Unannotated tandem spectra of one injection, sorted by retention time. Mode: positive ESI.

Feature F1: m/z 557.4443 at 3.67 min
peakList = [(223.0494,5),(245.1597,10),(323.2278,23),(341.2383,10),(378.2908,100),(415.2751,13),(457.2861,6),(557.4448,73)]

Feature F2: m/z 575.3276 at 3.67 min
peakList = [(217.0190,100),(245.1590,5),(323.2284,14),(341.2373,12),(378.2899,26),(381.2979,9),(415.2740,8),(557.4431,15),(575.3275,26)]

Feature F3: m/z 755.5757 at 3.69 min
peakList = [(323.2276,14),(341.2383,9),(397.2662,5),(415.2747,20),(663.5254,24),(681.5369,25),(747.5954,100),(755.5733,89)]

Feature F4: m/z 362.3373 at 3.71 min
peakList = [(267.2684,11),(268.2758,6),(269.2762,17),(285.2779,8),(287.2889,7),(341.3055,58),(342.3125,5),(343.3128,100),(344.3141,16)]

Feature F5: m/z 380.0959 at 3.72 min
peakList = [(250.2633,4),(267.2637,16),(268.2745,9),(269.2769,12),(270.2805,12),(285.2866,5),(287.2867,6),(341.3048,68),(342.3145,11),(343.3121,100),(344.3159,40),(345.3200,11),(361.3221,23),(362.3321,13)]

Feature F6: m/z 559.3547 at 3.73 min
peakList = [(201.0430,36),(219.0545,16),(323.2209,6),(341.2346,16),(365.3261,6),(381.2977,100),(397.2710,18),(460.2565,12),(559.3578,54)]

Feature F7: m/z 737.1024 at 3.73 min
peakList = [(201.0449,24),(219.0544,42),(341.2392,14),(341.3047,13),(342.3100,16),(359.3165,17),(360.3201,29),(361.3226,19),(365.3223,18),(377.3483,13),(378.3531,15),(381.2979,95),(559.3580,100),(559.4761,15)]

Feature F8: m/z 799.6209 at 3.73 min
peakList = [(323.2281,6),(341.2357,11),(397.2606,10),(411.0459,4),(415.2730,6),(433.2402,6),(441.3046,12),(663.5231,11),(681.5347,18),(739.5984,7),(755.5724,23),(791.5535,100),(799.6216,6)]

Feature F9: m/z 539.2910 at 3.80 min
peakList = [(213.0057,6),(405.2312,18),(479.2677,100),(539.2881,27)]

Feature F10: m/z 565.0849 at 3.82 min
peakList = [(195.0365,23),(310.9978,5),(329.0086,13),(371.0563,100),(565.0850,8)]

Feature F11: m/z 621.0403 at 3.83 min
peakList = [(195.0366,24),(310.9980,6),(324.9105,5),(329.0092,15),(342.9177,9),(353.0470,4),(360.9309,8),(371.0560,100),(427.0129,30),(445.0237,57),(561.2703,7),(565.0848,9),(603.0319,43),(621.0425,80)]

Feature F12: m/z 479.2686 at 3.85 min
peakList = [(195.0375,5),(213.0046,8),(238.9976,3),(314.9864,7),(333.0010,2),(380.3568,3),(392.9894,3),(396.1893,2),(396.9890,8),(405.2320,22),(419.2403,3),(431.2332,2),(461.3881,4),(479.2675,100)]

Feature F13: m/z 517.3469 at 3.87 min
peakList = [(323.2275,22),(341.2376,41),(397.2642,11),(405.2305,5),(457.2199,5),(457.2846,92),(479.2678,29),(479.3331,12),(517.3506,100)]

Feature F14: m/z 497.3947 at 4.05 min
peakList = [(59.0632,28),(184.0730,9),(185.0763,2),(195.0344,2),(217.0217,2),(283.1759,8),(284.1787,6),(415.2732,2),(479.3338,3),(480.2724,3),(480.4005,6),(497.3998,100)]

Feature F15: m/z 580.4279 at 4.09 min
peakList = [(184.0732,42),(562.4255,5),(563.4929,3),(580.4350,100)]

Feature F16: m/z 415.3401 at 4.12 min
peakList = [(221.0883,5),(250.9969,4),(269.0042,16),(301.1424,5),(311.0155,21),(341.3063,17),(355.0021,5),(413.2684,100),(413.3174,4),(415.3440,14)]

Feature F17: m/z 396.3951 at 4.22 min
peakList = [(59.0633,33),(149.0230,37),(195.0361,54),(219.0563,6),(220.0591,4),(249.0763,7),(268.9507,8),(310.9990,13),(329.0101,26),(353.0498,8),(371.0551,100),(371.3155,14),(379.2153,11),(396.3961,16)]

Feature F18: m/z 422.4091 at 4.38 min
peakList = [(59.0632,100),(149.0260,5),(184.0745,4),(195.0341,4),(315.0036,6),(327.0424,10),(339.2072,7),(405.2866,7),(422.4118,62)]

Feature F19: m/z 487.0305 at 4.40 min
peakList = [(146.8727,5),(232.9836,5),(250.9944,6),(269.0045,9),(341.3061,100),(342.9183,8),(360.9293,5),(397.3298,5),(415.3429,23),(427.0133,23),(432.3736,8),(445.0231,47),(487.0329,13)]

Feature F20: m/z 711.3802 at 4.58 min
peakList = [(621.3101,100),(638.3371,16)]

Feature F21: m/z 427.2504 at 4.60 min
peakList = [(164.9849,6),(179.0008,10),(180.9803,5),(194.9951,7),(210.9904,3),(213.0056,3),(214.9850,4),(229.0019,5),(247.0643,4),(265.0742,3),(409.3302,76),(427.2527,100)]

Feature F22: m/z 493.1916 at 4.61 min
peakList = [(159.0809,6),(217.0174,6),(223.0520,25),(229.0021,6),(238.9991,12),(241.0609,10),(409.3283,5),(427.2535,62),(427.3565,4),(433.0212,12),(437.1190,4),(445.3654,16),(445.3985,5),(493.1931,100)]

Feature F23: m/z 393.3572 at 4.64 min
peakList = [(149.0227,7),(295.3011,15),(313.3112,6),(369.3367,100),(387.3482,16),(393.3578,55)]

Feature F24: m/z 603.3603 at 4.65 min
peakList = [(217.0182,9),(295.3005,16),(313.3105,5),(369.3379,100),(387.3487,46),(393.3567,5),(404.3752,6),(603.3630,6)]

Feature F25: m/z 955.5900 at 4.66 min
peakList = [(215.1432,8),(223.0519,44),(241.0632,8),(271.2071,16),(279.1147,34),(297.1276,7),(335.1798,9),(397.0611,19),(433.1541,22),(453.1238,64),(509.1866,100),(565.2496,20),(621.3123,96),(955.5930,73)]

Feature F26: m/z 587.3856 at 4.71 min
peakList = [(223.0531,23),(224.0564,10),(279.1153,9),(280.1205,9),(336.1844,7),(453.1234,15),(454.1226,22),(509.1868,45),(510.1907,69),(565.2489,30),(566.2220,12),(566.2525,100),(566.4548,50),(587.3919,62)]

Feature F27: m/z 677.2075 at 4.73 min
peakList = [(453.1210,5),(509.1883,16),(565.2469,9),(617.1798,5),(621.3096,100),(659.2700,10),(661.5361,5),(666.3707,91)]

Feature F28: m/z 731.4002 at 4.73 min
peakList = [(621.3104,25),(666.3703,10),(708.3814,100),(731.3942,7)]

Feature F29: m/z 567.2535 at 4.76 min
peakList = [(223.0527,29),(241.0642,6),(279.1143,7),(397.0589,5),(453.1241,27),(455.1293,4),(509.1867,100),(511.1934,13),(567.2560,41)]

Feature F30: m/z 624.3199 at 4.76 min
peakList = [(223.0525,3),(224.0556,2),(280.1179,2),(281.1210,2),(455.1299,4),(456.1319,3),(509.1886,8),(510.1906,3),(511.1927,14),(512.1944,14),(567.2554,11),(567.4587,4),(568.2584,15),(624.3206,100)]

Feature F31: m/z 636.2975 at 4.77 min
peakList = [(441.9878,5),(455.1312,4),(456.1305,5),(511.1916,13),(512.1944,15),(567.2527,5),(568.2598,14),(618.0065,6),(624.3196,100)]

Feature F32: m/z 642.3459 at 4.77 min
peakList = [(441.9882,12),(454.1284,5),(455.1231,6),(456.1342,5),(511.1947,12),(512.1907,17),(567.2562,5),(568.2588,15),(618.0063,13),(623.3165,5),(624.3189,100),(625.3243,36),(642.3539,10)]

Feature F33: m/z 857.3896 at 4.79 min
peakList = [(195.0355,7),(237.0822,32),(679.3640,100),(719.2780,60),(719.5562,4),(857.3899,13)]

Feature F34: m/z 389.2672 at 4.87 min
peakList = [(116.9682,13),(195.0364,100),(371.0555,21)]

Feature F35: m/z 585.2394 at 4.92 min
peakList = [(195.0350,27),(211.2055,8),(340.0044,3),(385.3474,13),(399.3651,12),(403.3578,10),(417.3750,20),(427.3602,12),(445.3688,68),(524.9801,10),(568.2215,4),(585.2432,100)]

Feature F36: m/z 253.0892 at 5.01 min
peakList = [(59.0635,38),(116.9682,34),(195.0364,100),(253.0893,7)]

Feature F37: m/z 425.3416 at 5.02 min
peakList = [(195.0358,19),(284.2960,11),(354.3731,100),(425.3396,54)]

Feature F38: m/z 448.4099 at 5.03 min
peakList = [(428.3895,100),(430.3952,14),(446.3989,30),(448.4077,9)]

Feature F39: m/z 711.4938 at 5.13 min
peakList = [(184.0732,31),(675.5447,100),(711.4949,65)]

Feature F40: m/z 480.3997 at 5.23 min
peakList = [(139.0754,7),(149.0220,14),(165.0876,19),(174.1503,6),(195.0367,19),(203.1384,6),(239.0013,26),(239.0919,7),(307.2941,26),(428.3645,15),(433.3361,26),(445.3709,100),(463.3900,7),(480.3990,54)]

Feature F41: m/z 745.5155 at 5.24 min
peakList = [(184.0733,80),(701.5604,100),(713.4913,58),(745.5136,13)]

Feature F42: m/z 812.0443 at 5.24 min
peakList = [(184.0726,7),(441.9868,9),(617.1830,12),(618.0056,95),(618.1825,27),(701.5591,39),(713.4894,100),(745.5192,17),(812.0389,31)]

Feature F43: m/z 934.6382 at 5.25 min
peakList = [(415.1751,4),(471.2374,5),(527.3007,9),(581.2382,5),(619.2903,3),(637.3005,8),(675.3531,4),(693.3648,12),(731.4160,8),(749.4270,21),(805.4896,7),(824.5816,8),(861.5539,3),(934.6420,100)]

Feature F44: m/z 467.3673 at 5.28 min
peakList = [(195.0356,1),(232.9801,1),(262.2552,1),(330.9581,1),(374.9843,1),(381.2977,13),(435.3453,12),(467.3724,100)]

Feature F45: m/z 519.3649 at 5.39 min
peakList = [(135.0799,14),(146.8730,11),(149.0933,16),(165.0901,22),(239.2496,11),(269.0062,14),(342.9106,22),(385.2930,44),(427.2640,34),(427.3593,86),(427.3802,11),(432.3541,11),(445.0241,50),(519.3696,100)]

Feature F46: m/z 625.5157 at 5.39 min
peakList = [(195.0351,50),(203.1767,6),(219.1339,3),(237.0815,5),(239.2330,4),(339.2900,12),(385.3000,12),(427.2632,3),(427.2988,3),(427.3515,13),(519.3694,12),(519.3983,9),(623.5457,3),(625.5208,100)]

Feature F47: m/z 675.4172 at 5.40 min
peakList = [(184.0737,4),(195.0359,17),(339.2881,8),(385.2991,2),(427.3578,4),(445.0278,2),(519.3694,5),(617.1768,4),(625.3851,8),(625.5225,43),(675.4247,100)]

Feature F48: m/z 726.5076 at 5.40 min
peakList = [(625.5192,19),(675.4260,100),(726.5086,17)]

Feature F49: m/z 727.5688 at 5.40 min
peakList = [(184.0732,39),(625.5170,14),(667.4384,5),(675.4233,100),(727.5760,71)]

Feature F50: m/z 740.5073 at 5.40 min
peakList = [(184.0730,41),(625.5135,11),(653.4526,5),(675.4201,83),(726.5067,16),(726.5646,8),(727.5121,22),(727.5774,100),(740.5115,45)]

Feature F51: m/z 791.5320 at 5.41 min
peakList = [(184.0736,15),(754.5419,100)]

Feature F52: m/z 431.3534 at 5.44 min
peakList = [(163.1118,13),(164.1145,9),(165.0910,70),(166.0941,44),(167.0703,11),(167.0966,18),(177.0905,12),(191.1068,11),(195.0359,65),(205.1228,12),(237.0831,100),(403.3485,10),(413.3698,10),(429.3737,29)]

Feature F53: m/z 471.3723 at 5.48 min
peakList = [(149.0225,6),(165.0939,3),(195.0367,9),(253.0897,5),(289.1816,6),(289.2911,3),(313.2751,54),(417.3805,4),(429.0443,4),(429.3717,10),(445.3712,32),(447.3472,33),(447.3785,16),(471.3746,100)]

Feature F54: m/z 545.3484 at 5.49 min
peakList = [(313.2736,19),(429.0467,7),(429.3654,9),(445.3665,10),(447.3510,13),(447.3834,6),(471.3727,100),(527.3379,6),(545.3503,32)]

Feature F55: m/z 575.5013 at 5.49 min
peakList = [(313.2747,9),(429.0507,18),(445.0241,7),(445.3660,12),(447.3484,20),(471.3756,100),(525.6927,4),(527.3466,19),(545.3478,60),(545.4091,12),(545.5007,6),(575.4999,60)]

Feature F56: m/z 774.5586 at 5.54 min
peakList = [(184.0732,32),(397.3688,3),(602.5237,14),(721.5828,71),(774.5666,100)]

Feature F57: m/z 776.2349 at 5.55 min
peakList = [(184.0731,9),(355.0708,14),(371.1017,16),(429.0877,7),(445.1212,8),(503.1090,6),(571.4745,4),(593.4544,55),(602.5226,11),(717.4449,56),(721.5837,19),(741.1949,5),(774.5640,100),(776.2321,37)]

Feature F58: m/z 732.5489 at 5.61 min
peakList = [(184.0734,25),(185.0767,6),(186.0783,2),(719.5706,32),(732.5482,100)]

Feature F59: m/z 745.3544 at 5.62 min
peakList = [(184.0734,10),(195.0361,28),(719.5679,7),(732.5471,100),(745.3600,19)]

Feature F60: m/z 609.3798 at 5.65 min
peakList = [(59.0630,13),(327.0800,22),(383.1424,36),(415.2091,6),(439.2046,89),(495.2664,66),(551.3279,100),(609.3837,74)]

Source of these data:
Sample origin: Mus musculus
Run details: method: QTOF positive mode; time: 10.4 months of age; material: plasma; treatment: western diet (maternal)
Data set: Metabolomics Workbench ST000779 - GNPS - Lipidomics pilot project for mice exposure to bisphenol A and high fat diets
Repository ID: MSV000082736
